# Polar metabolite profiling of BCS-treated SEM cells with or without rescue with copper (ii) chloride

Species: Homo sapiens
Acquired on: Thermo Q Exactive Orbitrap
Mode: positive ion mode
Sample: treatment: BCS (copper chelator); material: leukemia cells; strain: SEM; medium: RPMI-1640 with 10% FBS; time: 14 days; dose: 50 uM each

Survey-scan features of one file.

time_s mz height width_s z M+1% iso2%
1145 78.956 1.4e6 23 - - -
1147 282.839 1.0e6 15 - - -
1148 160.901 8.8e6 15 - - -
1148 162.899 1.3e6 24 - - -
1153 298.813 1.4e6 27 1 3 29
1154 94.930 5.7e6 11 - - -
1156 176.875 1.4e7 21 1 1 22
1156 314.787 1.1e6 20 - - -
1157 96.928 8.9e5 20 - - -
1159 94.930 6.0e6 12 - - -
1162 149.023 2.4e6 8 - - -
1171 146.165 1.7e6 51 - - -
1183 149.023 2.3e6 15 - - -
1193 128.954 1.4e6 19 - - -
1194 149.023 2.2e6 11 - - -
1194 171.149 1.3e6 26 - - -
1197 212.095 4.6e6 73 1 8 -
1197 88.076 9.6e5 98 - - -
